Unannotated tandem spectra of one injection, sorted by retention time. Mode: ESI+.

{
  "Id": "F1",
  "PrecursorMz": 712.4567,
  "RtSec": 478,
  "peaks": [[89.064, 2], [133.089, 8], [162.083, 2], [177.114, 3], [184.078, 3], [210.117, 2], [233.197, 2], [261.045, 2], [283.143, 2], [525.300, 2], [664.639, 2], [668.947, 2], [669.425, 2], [709.469, 7], [709.958, 2], [712.454, 100]]
}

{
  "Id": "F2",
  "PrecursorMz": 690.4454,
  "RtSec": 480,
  "peaks": [[89.063, 3], [133.089, 5], [162.079, 2], [173.083, 2], [177.115, 3], [188.117, 2], [233.196, 2], [277.227, 2], [622.640, 2], [646.926, 2], [688.445, 2], [688.944, 2], [690.442, 100]]
}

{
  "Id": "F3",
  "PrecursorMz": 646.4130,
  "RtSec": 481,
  "peaks": [[89.062, 3], [133.088, 4], [144.081, 1], [177.102, 1], [215.112, 1], [239.106, 1], [243.123, 1], [287.149, 1], [419.246, 1], [643.402, 1], [644.033, 1], [644.445, 1], [646.410, 100]]
}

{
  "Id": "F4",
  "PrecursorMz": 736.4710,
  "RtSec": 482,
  "peaks": [[116.020, 5], [130.052, 8], [131.056, 4], [162.026, 35], [165.094, 75], [166.096, 7], [179.052, 81], [180.056, 13], [233.064, 32], [291.067, 6], [308.097, 100], [309.098, 19], [310.105, 6], [733.955, 10], [734.466, 60], [734.967, 37]]
}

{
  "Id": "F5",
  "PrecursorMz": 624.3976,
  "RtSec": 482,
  "peaks": [[393.978, 2], [455.999, 2], [476.002, 2], [477.999, 4], [540.018, 11], [558.026, 3], [622.042, 100], [624.396, 6]]
}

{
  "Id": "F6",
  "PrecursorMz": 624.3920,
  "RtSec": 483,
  "peaks": [[393.975, 3], [413.981, 2], [455.992, 2], [475.999, 3], [477.994, 5], [540.012, 13], [558.022, 5], [622.035, 100], [624.391, 7]]
}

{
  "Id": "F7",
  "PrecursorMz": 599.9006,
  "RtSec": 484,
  "peaks": [[89.063, 45], [133.086, 100], [213.092, 25], [485.364, 42]]
}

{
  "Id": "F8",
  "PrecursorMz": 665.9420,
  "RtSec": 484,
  "peaks": [[89.062, 70], [122.063, 62], [133.087, 59], [165.090, 58], [177.113, 88], [522.534, 61], [611.367, 70], [624.386, 100], [632.639, 58]]
}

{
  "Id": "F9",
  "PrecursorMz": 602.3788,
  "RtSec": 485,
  "peaks": [[233.188, 2], [280.235, 2], [485.361, 6], [602.376, 100]]
}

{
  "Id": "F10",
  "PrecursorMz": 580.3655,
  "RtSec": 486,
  "peaks": [[171.064, 2], [577.375, 6], [577.864, 2], [578.377, 5], [580.364, 100]]
}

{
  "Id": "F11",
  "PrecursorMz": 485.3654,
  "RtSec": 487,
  "peaks": [[485.364, 100]]
}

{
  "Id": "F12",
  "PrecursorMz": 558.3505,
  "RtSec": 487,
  "peaks": [[120.968, 2], [133.089, 5], [185.990, 3], [558.350, 100]]
}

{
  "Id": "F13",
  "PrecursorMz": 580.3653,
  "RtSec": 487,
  "peaks": [[89.062, 3], [177.112, 3], [339.298, 3], [577.370, 6], [580.365, 100]]
}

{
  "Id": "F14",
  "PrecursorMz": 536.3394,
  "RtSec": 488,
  "peaks": [[120.965, 3], [164.009, 3], [497.286, 3], [533.356, 16], [534.351, 3], [536.337, 100]]
}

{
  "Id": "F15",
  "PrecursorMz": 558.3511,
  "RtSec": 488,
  "peaks": [[216.926, 4], [556.347, 4], [558.353, 100]]
}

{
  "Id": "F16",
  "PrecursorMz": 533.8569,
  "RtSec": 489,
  "peaks": [[89.061, 65], [120.967, 100], [133.087, 78], [164.007, 96]]
}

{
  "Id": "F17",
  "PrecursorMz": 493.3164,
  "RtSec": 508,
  "peaks": [[292.195, 4], [493.318, 100]]
}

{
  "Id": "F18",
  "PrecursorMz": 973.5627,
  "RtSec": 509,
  "peaks": [[537.344, 2], [817.513, 1], [861.507, 2], [862.523, 1], [863.511, 1], [973.562, 100]]
}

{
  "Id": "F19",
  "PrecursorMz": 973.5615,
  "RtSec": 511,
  "peaks": [[133.085, 1], [177.112, 1], [537.346, 3], [817.520, 1], [818.516, 1], [861.499, 1], [862.500, 1], [973.563, 100]]
}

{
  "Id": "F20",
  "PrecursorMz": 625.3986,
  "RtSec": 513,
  "peaks": [[393.974, 3], [413.981, 2], [455.991, 3], [475.998, 3], [477.992, 5], [540.010, 11], [541.016, 2], [558.021, 4], [622.034, 100], [623.038, 26], [625.397, 7]]
}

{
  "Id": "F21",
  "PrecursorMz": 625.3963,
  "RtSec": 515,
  "peaks": [[393.976, 3], [413.982, 2], [455.995, 2], [475.999, 3], [477.995, 5], [540.011, 13], [541.012, 3], [558.023, 4], [622.034, 100], [623.037, 28], [625.399, 6]]
}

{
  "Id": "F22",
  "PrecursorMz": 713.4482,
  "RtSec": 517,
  "peaks": [[133.086, 4], [184.076, 11], [186.078, 3], [255.214, 4], [261.038, 4], [337.247, 3], [414.306, 4], [619.433, 3], [664.622, 8], [694.579, 22], [695.588, 10], [696.583, 3], [711.425, 6], [711.523, 12], [711.945, 8], [713.451, 100]]
}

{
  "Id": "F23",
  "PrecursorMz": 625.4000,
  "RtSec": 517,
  "peaks": [[331.955, 2], [351.962, 2], [393.974, 3], [413.980, 2], [415.976, 2], [455.991, 3], [475.998, 4], [477.994, 5], [540.010, 15], [541.012, 3], [558.022, 5], [622.033, 100], [623.037, 25], [625.397, 7]]
}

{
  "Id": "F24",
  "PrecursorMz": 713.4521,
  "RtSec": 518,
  "peaks": [[126.056, 3], [128.950, 4], [133.090, 3], [162.076, 7], [184.073, 14], [261.038, 7], [337.239, 4], [619.416, 4], [664.637, 11], [665.622, 6], [694.584, 25], [695.585, 18], [696.592, 5], [711.437, 7], [711.951, 4], [713.452, 100]]
}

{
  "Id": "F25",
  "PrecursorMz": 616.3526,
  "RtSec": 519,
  "peaks": [[97.103, 8], [133.087, 9], [204.975, 11], [279.236, 8], [287.947, 10], [289.942, 11], [311.959, 10], [331.953, 14], [337.238, 10], [340.204, 8], [353.961, 12], [393.975, 30], [407.212, 15], [413.985, 18], [415.975, 25], [451.237, 15], [455.988, 18], [475.998, 24], [477.992, 41], [540.013, 75], [558.021, 35], [613.448, 10], [614.462, 10], [616.354, 100]]
}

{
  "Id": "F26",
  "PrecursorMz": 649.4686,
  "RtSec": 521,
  "peaks": [[121.065, 3], [147.081, 2], [165.093, 2], [254.210, 3], [266.285, 7], [268.272, 3], [277.221, 2], [284.297, 11], [298.239, 2], [302.308, 4], [347.225, 4], [368.392, 6], [616.641, 4], [617.646, 2], [634.657, 21], [635.646, 7], [646.403, 26], [646.902, 21], [647.406, 7], [647.470, 2], [647.906, 3], [649.470, 100]]
}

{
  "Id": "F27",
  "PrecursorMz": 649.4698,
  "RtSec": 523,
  "peaks": [[90.056, 5], [254.218, 5], [266.287, 8], [277.222, 6], [284.298, 38], [285.296, 5], [298.233, 5], [368.391, 14], [547.347, 6], [616.644, 8], [634.657, 45], [635.656, 17], [646.401, 47], [646.906, 33], [647.403, 21], [647.492, 5], [649.470, 100]]
}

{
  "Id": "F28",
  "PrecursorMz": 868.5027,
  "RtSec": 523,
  "peaks": [[115.075, 4], [121.064, 5], [133.088, 4], [147.083, 4], [165.093, 5], [233.191, 10], [277.219, 14], [757.493, 4], [801.511, 4], [824.986, 4], [836.536, 4], [837.012, 3], [845.517, 4], [865.595, 6], [866.027, 8], [866.527, 14], [866.580, 8], [868.506, 100]]
}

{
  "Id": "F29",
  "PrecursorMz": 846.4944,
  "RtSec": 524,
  "peaks": [[121.066, 2], [133.088, 3], [177.115, 2], [233.191, 6], [234.192, 4], [277.220, 10], [278.228, 2], [282.176, 2], [407.205, 3], [581.370, 2], [666.642, 2], [669.413, 2], [757.488, 2], [801.507, 2], [811.547, 2], [812.555, 2], [814.501, 5], [815.000, 3], [815.511, 2], [843.499, 2], [843.560, 3], [844.010, 5], [844.516, 6], [844.592, 2], [846.494, 100]]
}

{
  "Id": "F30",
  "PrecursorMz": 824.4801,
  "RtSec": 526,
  "peaks": [[87.047, 2], [117.093, 2], [121.068, 1], [133.087, 3], [144.079, 1], [147.080, 1], [149.098, 1], [165.092, 2], [177.113, 2], [233.192, 7], [234.196, 1], [277.220, 4], [278.223, 2], [357.276, 1], [451.232, 2], [495.259, 1], [566.556, 5], [567.558, 3], [568.556, 1], [669.425, 1], [713.454, 2], [714.438, 1], [757.475, 4], [758.477, 2], [780.957, 1], [792.496, 1], [793.001, 2], [801.498, 3], [803.513, 1], [821.554, 3], [822.005, 5], [822.519, 4], [824.479, 100]]
}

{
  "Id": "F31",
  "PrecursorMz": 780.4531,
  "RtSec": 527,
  "peaks": [[89.061, 1], [121.065, 1], [133.088, 1], [147.080, 1], [149.098, 1], [165.092, 2], [233.191, 6], [234.195, 1], [277.217, 4], [278.223, 1], [303.231, 1], [357.283, 2], [407.206, 1], [451.233, 1], [495.263, 1], [581.367, 1], [625.399, 1], [626.402, 1], [637.376, 1], [669.422, 1], [670.420, 1], [713.454, 3], [714.450, 1], [748.468, 1], [748.966, 1], [749.482, 1], [757.479, 4], [758.483, 2], [759.480, 1], [777.482, 1], [777.528, 1], [777.970, 3], [778.478, 4], [780.452, 100]]
}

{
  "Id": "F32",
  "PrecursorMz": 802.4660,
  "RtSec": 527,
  "peaks": [[89.062, 1], [117.091, 1], [121.062, 1], [133.086, 2], [147.081, 1], [165.091, 2], [177.117, 1], [184.073, 1], [233.191, 5], [234.192, 1], [259.208, 1], [277.218, 4], [278.225, 1], [363.180, 1], [407.208, 1], [451.229, 1], [495.261, 1], [537.342, 1], [581.366, 1], [593.343, 1], [625.388, 1], [626.399, 1], [637.369, 1], [669.422, 1], [713.457, 1], [714.451, 1], [757.474, 3], [758.479, 2], [758.946, 1], [770.486, 1], [770.986, 1], [783.490, 1], [799.525, 1], [799.988, 5], [800.488, 5], [802.465, 100]]
}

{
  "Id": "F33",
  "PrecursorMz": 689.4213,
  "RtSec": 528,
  "peaks": [[89.063, 1], [121.065, 1], [133.087, 2], [135.085, 1], [147.081, 1], [165.093, 2], [233.190, 4], [234.193, 1], [277.216, 2], [299.260, 1], [311.189, 1], [333.203, 3], [355.214, 1], [357.278, 2], [378.227, 1], [407.205, 1], [419.245, 1], [451.233, 1], [495.264, 1], [508.482, 1], [597.286, 1], [686.398, 1], [686.462, 1], [686.944, 1], [687.437, 1], [687.502, 1], [689.419, 100]]
}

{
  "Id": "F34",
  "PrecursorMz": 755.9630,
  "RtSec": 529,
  "peaks": [[89.061, 13], [121.066, 22], [133.086, 26], [135.083, 8], [147.081, 18], [149.097, 13], [165.091, 19], [175.097, 10], [177.117, 14], [191.107, 10], [233.191, 100], [234.193, 16], [259.207, 11], [277.218, 79], [278.221, 20], [407.209, 20], [451.231, 19], [475.304, 9], [495.257, 11], [581.374, 12], [625.396, 16], [626.405, 8], [669.425, 45], [670.426, 17], [695.439, 11], [713.452, 47], [714.452, 25], [726.458, 27], [726.964, 24], [727.456, 9], [739.456, 9], [752.546, 46], [753.553, 36], [753.987, 8], [755.962, 51]]
}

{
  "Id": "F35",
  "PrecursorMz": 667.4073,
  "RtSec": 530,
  "peaks": [[89.062, 1], [121.064, 1], [131.068, 1], [133.086, 1], [135.079, 1], [147.082, 1], [159.118, 1], [177.113, 1], [191.107, 1], [233.192, 2], [234.196, 1], [252.273, 1], [264.274, 1], [277.219, 3], [278.221, 1], [289.166, 1], [292.299, 1], [294.206, 1], [311.185, 1], [311.688, 1], [407.209, 1], [451.238, 1], [524.509, 7], [525.507, 2], [553.275, 1], [664.427, 1], [664.931, 2], [665.440, 1], [667.408, 100]]
}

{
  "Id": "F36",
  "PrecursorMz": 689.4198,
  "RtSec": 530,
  "peaks": [[133.087, 5], [162.078, 3], [177.111, 6], [233.190, 4], [277.215, 4], [508.480, 7], [526.487, 3], [645.398, 4], [645.908, 5], [659.427, 3], [686.635, 3], [689.420, 100]]
}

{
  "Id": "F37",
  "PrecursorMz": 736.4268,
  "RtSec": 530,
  "peaks": [[89.060, 1], [121.065, 2], [133.086, 1], [147.082, 1], [149.097, 1], [165.092, 2], [233.191, 6], [234.194, 1], [268.277, 1], [277.219, 4], [278.221, 1], [363.185, 1], [407.207, 1], [415.302, 1], [451.235, 1], [493.319, 1], [495.262, 1], [537.350, 1], [581.372, 1], [625.400, 2], [669.425, 3], [670.429, 1], [695.439, 1], [704.443, 1], [704.946, 1], [705.440, 1], [713.452, 5], [714.453, 2], [715.461, 1], [733.950, 3], [734.452, 3], [736.426, 100]]
}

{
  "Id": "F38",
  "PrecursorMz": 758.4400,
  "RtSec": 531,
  "peaks": [[89.061, 1], [121.064, 1], [133.086, 2], [147.081, 2], [149.100, 1], [165.093, 1], [175.100, 1], [177.113, 1], [233.190, 6], [234.195, 2], [259.210, 1], [277.218, 3], [278.221, 1], [363.183, 1], [407.207, 1], [451.233, 1], [495.259, 1], [519.330, 1], [549.309, 1], [625.398, 2], [637.372, 1], [669.422, 2], [670.428, 1], [713.448, 4], [714.455, 1], [714.918, 1], [715.426, 1], [726.452, 2], [726.956, 1], [737.561, 1], [754.565, 1], [755.568, 3], [755.963, 3], [756.469, 3], [756.553, 1], [758.440, 100]]
}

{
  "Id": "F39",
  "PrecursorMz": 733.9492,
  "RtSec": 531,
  "peaks": [[89.061, 13], [121.065, 29], [133.086, 25], [135.080, 11], [147.083, 24], [149.096, 13], [165.092, 22], [215.183, 9], [233.192, 100], [234.194, 20], [277.219, 69], [278.221, 16], [309.261, 14], [339.269, 18], [355.266, 17], [363.180, 11], [407.208, 24], [414.304, 96], [415.305, 24], [430.301, 11], [451.233, 14], [495.262, 10], [537.348, 11], [552.504, 9], [581.373, 16], [625.399, 29], [651.408, 9], [669.424, 46], [670.427, 18], [704.443, 22], [704.949, 20], [705.447, 9], [713.453, 72], [714.458, 31], [715.461, 12], [733.946, 28]]
}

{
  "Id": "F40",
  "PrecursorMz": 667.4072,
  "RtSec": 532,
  "peaks": [[131.070, 3], [133.084, 4], [233.192, 6], [252.271, 3], [264.274, 3], [277.217, 5], [278.283, 4], [282.279, 7], [312.295, 5], [333.198, 3], [351.153, 3], [377.735, 3], [407.205, 4], [495.259, 3], [523.482, 3], [524.510, 37], [525.529, 7], [526.507, 4], [623.375, 5], [623.878, 3], [664.452, 3], [667.410, 100]]
}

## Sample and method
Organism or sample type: Homo sapiens
Mass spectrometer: maXis
Preparation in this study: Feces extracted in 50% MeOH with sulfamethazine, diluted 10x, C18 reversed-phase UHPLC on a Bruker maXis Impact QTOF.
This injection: clinical group: HIV infection with opioid and methamphetamine addiction; treatment: with buffer; extract: 50% methanol; material: feces; method: C18 RP-UHPLC, Bruker maXis Impact
Data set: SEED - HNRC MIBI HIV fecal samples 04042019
